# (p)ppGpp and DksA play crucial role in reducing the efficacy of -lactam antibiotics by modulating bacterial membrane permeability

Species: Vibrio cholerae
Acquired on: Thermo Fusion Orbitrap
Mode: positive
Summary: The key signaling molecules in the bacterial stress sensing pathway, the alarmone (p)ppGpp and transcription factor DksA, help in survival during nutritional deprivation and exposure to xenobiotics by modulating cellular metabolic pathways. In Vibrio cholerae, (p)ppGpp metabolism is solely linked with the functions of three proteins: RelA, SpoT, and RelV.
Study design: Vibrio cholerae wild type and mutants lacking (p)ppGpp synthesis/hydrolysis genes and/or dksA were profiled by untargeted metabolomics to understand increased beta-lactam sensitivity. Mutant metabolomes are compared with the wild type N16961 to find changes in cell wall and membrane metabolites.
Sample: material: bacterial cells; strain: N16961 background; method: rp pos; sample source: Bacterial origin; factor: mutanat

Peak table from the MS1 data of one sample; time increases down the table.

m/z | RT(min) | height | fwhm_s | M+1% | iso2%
173.0801 | 3.29 | 4.3e3 | 41 | - | -
163.0390 | 3.29 | 4.3e3 | 16 | - | -
389.2397 | 3.32 | 8.8e3 | 7 | - | -
109.0649 | 3.32 | 8.8e3 | 179 | - | -
74.0683 | 3.32 | 5.9e3 | 156 | - | -
237.1845 | 3.32 | 5.7e3 | 12 | - | -
250.2014 | 3.32 | 5.4e3 | 39 | - | -
203.1431 | 3.32 | 5.0e3 | 14 | - | -
139.0391 | 3.32 | 4.9e3 | 9 | - | -
313.2140 | 3.32 | 4.9e3 | 30 | - | -
207.1591 | 3.32 | 4.6e3 | 30 | - | -
95.0605 | 3.32 | 4.4e3 | 21 | - | -
128.1071 | 3.32 | 4.3e3 | 18 | - | -
278.2327 | 3.32 | 4.1e3 | 12 | - | -
178.9638 | 3.35 | 8.7e3 | 174 | - | -
115.0390 | 3.35 | 7.7e3 | 18 | - | -
455.4072 | 3.35 | 7.4e3 | 78 | - | -
373.0806 | 3.35 | 5.9e3 | 7 | - | -
161.1172 | 3.35 | 5.7e3 | 69 | - | -
160.0968 | 3.35 | 5.7e3 | 30 | - | -
201.1122 | 3.35 | 4.8e3 | 12 | - | -
251.2369 | 3.35 | 4.3e3 | 12 | - | -
129.0547 | 3.38 | 2.7e4 | 11 | - | -
203.1795 | 3.38 | 9.5e3 | 248 | - | -
211.1329 | 3.38 | 5.2e3 | 51 | - | -
431.0858 | 3.38 | 4.9e3 | 37 | - | -
215.1390 | 3.41 | 2.9e4 | 9 | - | -
97.0649 | 3.41 | 1.7e4 | 408 | - | -
141.0910 | 3.41 | 1.5e4 | 25 | - | -
199.2056 | 3.41 | 1.4e4 | 236 | - | -
223.2057 | 3.41 | 1.4e4 | 523 | - | -
465.1274 | 3.41 | 4.5e3 | 23 | - | -
186.1570 | 3.41 | 3.9e3 | 16 | - | -
113.9638 | 3.41 | 3.3e3 | 12 | - | -
306.0809 | 3.44 | 3.0e4 | 9 | - | -
130.9653 | 3.44 | 2.4e4 | 225 | - | -
133.1013 | 3.44 | 1.5e4 | 277 | - | -
163.1482 | 3.44 | 6.5e3 | 232 | - | -
234.1336 | 3.44 | 6.2e3 | 16 | - | -
137.0296 | 3.44 | 4.2e3 | 16 | - | -
81.0530 | 3.44 | 3.9e3 | 14 | - | -
175.1117 | 3.44 | 3.6e3 | 11 | - | -
217.2162 | 3.47 | 3.9e4 | 165 | - | -
259.0925 | 3.47 | 1.3e4 | 7 | - | -
225.2213 | 3.47 | 1.0e4 | 353 | - | -
183.1014 | 3.47 | 9.5e3 | 23 | - | -
255.1956 | 3.47 | 6.6e3 | 39 | - | -
174.1278 | 3.47 | 5.9e3 | 60 | - | -
303.1663 | 3.47 | 5.8e3 | 12 | - | -
172.1414 | 3.47 | 5.0e3 | 35 | - | -
191.1795 | 3.47 | 4.9e3 | 28 | - | -
245.9489 | 3.47 | 4.4e3 | 32 | - | -
165.0910 | 3.50 | 3.5e4 | 44 | - | -
463.1309 | 3.50 | 1.5e4 | 193 | - | -
464.1433 | 3.50 | 1.1e4 | 167 | - | -
76.0395 | 3.50 | 9.1e3 | 316 | - | -
211.2057 | 3.50 | 7.6e3 | 209 | - | -
100.0839 | 3.50 | 7.5e3 | 177 | - | -
306.2428 | 3.50 | 4.8e3 | 14 | - | -
428.3818 | 3.50 | 4.7e3 | 30 | - | -
237.1845 | 3.50 | 4.5e3 | 16 | - | -
321.3194 | 3.50 | 3.4e3 | 12 | - | -
141.1638 | 3.53 | 3.4e4 | 190 | 17 | -
169.1587 | 3.53 | 1.4e4 | 241 | - | -
277.2486 | 3.53 | 9.8e3 | 53 | - | -
165.1387 | 3.53 | 6.4e3 | 209 | - | -
241.9540 | 3.53 | 5.8e3 | 28 | - | -
469.0989 | 3.53 | 5.1e3 | 34 | - | -
131.9505 | 3.53 | 5.0e3 | 71 | - | -
222.1125 | 3.53 | 4.8e3 | 16 | - | -
375.1015 | 3.53 | 4.7e3 | 53 | - | -
289.2374 | 3.53 | 3.9e3 | 14 | - | -
203.1278 | 3.53 | 3.8e3 | 21 | - | -
441.2977 | 3.56 | 1.5e4 | 126 | - | -
460.2517 | 3.56 | 1.1e4 | 7 | - | -
593.1579 | 3.56 | 1.0e4 | 73 | - | -
259.2268 | 3.56 | 7.8e3 | 426 | - | -
155.0703 | 3.56 | 6.7e3 | 126 | - | -
136.1050 | 3.56 | 5.2e3 | 67 | - | -
143.9969 | 3.56 | 4.4e3 | 66 | - | -
195.0995 | 3.56 | 3.8e3 | 25 | - | -
278.2328 | 3.56 | 3.5e3 | 14 | - | -
288.2031 | 3.59 | 1.3e4 | 7 | - | -
126.0550 | 3.59 | 1.0e4 | 159 | - | -
203.1642 | 3.59 | 8.6e3 | 294 | - | -
159.1016 | 3.59 | 7.8e3 | 41 | - | -
115.0390 | 3.59 | 6.7e3 | 37 | - | -
117.0547 | 3.59 | 6.7e3 | 144 | - | -
332.2797 | 3.59 | 6.6e3 | 122 | - | -
242.2196 | 3.59 | 5.7e3 | 64 | - | -
148.0605 | 3.59 | 5.2e3 | 19 | - | -
125.0427 | 3.59 | 3.9e3 | 18 | - | -
108.0809 | 3.62 | 9.3e3 | 222 | - | -
217.1071 | 3.62 | 6.9e3 | 170 | - | -
362.1388 | 3.62 | 6.0e3 | 140 | - | -
205.1224 | 3.62 | 5.4e3 | 85 | - | -
93.0128 | 3.62 | 4.0e3 | 14 | - | -
680.1100 | 3.65 | 1.7e4 | 30 | 27 | -
666.2826 | 3.65 | 1.4e4 | 11 | - | -
317.1820 | 3.65 | 1.3e4 | 7 | - | -
